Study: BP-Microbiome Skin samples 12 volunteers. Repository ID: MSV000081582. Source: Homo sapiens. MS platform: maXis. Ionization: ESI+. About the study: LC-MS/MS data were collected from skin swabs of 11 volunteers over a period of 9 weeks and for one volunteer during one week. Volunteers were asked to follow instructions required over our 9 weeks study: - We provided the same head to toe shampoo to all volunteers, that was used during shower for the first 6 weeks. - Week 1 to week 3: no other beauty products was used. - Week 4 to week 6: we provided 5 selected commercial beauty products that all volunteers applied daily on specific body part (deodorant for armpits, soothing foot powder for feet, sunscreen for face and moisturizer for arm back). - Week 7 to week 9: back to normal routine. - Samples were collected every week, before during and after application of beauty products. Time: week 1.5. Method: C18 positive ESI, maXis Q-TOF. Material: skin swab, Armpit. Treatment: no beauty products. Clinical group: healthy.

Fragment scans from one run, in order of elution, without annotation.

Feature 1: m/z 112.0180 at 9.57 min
large (> 10 %): m/z 106.034,100.018,109.021,107.014,98.004

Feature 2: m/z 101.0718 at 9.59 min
large (> 10 %): m/z 101.069,88.299

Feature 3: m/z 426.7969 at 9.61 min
large (> 10 %): m/z 90.978,310.836,385.742,190.922,258.897,184.894,190.902,380.819,276.153,407.364

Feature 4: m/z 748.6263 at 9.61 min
large (> 10 %): m/z 281.249,748.627,140.067,89.062,410.853,269.249,284.829,143.108,373.715,260.902

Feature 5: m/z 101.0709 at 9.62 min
large (> 10 %): m/z 101.070

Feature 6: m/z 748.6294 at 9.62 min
large (> 10 %): m/z 748.631,281.249,267.234,282.253,268.234,303.868,328.830,253.259,192.907,297.838

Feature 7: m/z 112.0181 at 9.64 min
large (> 10 %): m/z 100.012,106.014,97.009,99.948,110.013,106.054

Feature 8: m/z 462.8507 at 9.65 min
large (> 10 %): m/z 226.953,90.978,295.161,292.888,190.919,387.158,331.167,273.994,101.062,210.894

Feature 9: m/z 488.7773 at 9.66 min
large (> 10 %): m/z 158.964,353.804,284.830,421.050,154.927,336.798,245.842,350.242,236.094,326.840

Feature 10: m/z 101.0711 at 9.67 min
large (> 10 %): m/z 101.070,98.006

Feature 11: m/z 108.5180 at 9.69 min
large (> 10 %): m/z 99.509,87.505

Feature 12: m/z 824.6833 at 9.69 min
large (> 10 %): m/z 255.235,824.685,256.233,227.201,821.884,607.420,268.970,815.530,257.239,316.826

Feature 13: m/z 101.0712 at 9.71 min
large (> 10 %): m/z 101.071,100.511

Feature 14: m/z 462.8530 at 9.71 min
large (> 10 %): m/z 90.977,226.953,396.013,242.853,88.974,184.886,263.094,223.000,302.816,381.161

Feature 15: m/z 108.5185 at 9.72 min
large (> 10 %): m/z 108.083,107.967

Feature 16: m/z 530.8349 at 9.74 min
large (> 10 %): m/z 158.964,226.953,184.890,336.677,198.858,208.892,487.142,232.913,253.123,342.781

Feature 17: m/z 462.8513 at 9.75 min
large (> 10 %): m/z 226.954,184.890,82.990,90.979,294.950,158.961,302.830,82.946,113.129,263.955

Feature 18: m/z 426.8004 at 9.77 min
large (> 10 %): m/z 90.976,345.293,123.129,256.822,184.908,185.898,324.321,364.765,424.467,183.901

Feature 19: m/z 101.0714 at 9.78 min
large (> 10 %): m/z 101.071,101.120,101.348,101.400,101.142,101.224

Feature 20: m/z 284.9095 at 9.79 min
large (> 10 %): m/z 216.926,80.948,261.901,262.894,172.118,215.987,215.888,169.812,115.091,243.879

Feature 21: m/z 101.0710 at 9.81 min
large (> 10 %): m/z 101.070
small (≤ 10 %): m/z 92.406

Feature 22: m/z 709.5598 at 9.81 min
large (> 10 %): m/z 709.558,326.125,306.202,262.920,442.805,312.864,642.709,110.101,184.887,270.978

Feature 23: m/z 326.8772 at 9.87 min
large (> 10 %): m/z 90.979,158.964,184.870,261.904,298.851,270.099,207.254,279.900,297.214,258.855

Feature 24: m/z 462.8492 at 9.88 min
large (> 10 %): m/z 158.964,90.976,184.894,252.924,371.846,460.174,226.954,296.906,461.245,282.816

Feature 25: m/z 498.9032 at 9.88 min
large (> 10 %): m/z 226.951,158.963,362.926,214.128,236.929,90.979,303.838,326.883,496.320,174.080

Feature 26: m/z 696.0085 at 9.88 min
large (> 10 %): m/z 226.949,695.999,321.129,165.095,231.200,327.768,288.049,118.099,175.138,227.199

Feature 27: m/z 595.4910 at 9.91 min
large (> 10 %): m/z 595.490,226.952,184.889,388.861,456.839,158.966,532.763,472.978,317.038,283.988

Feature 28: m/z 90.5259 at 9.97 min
large (> 10 %): m/z 88.023,79.017,87.003,89.023
small (≤ 10 %): m/z 79.050

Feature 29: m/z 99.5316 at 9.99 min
large (> 10 %): m/z 88.023,87.004,97.028,97.009,88.003,98.007,96.007,89.004,79.019

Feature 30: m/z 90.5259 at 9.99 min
large (> 10 %): m/z 88.023,79.018,88.004,87.006
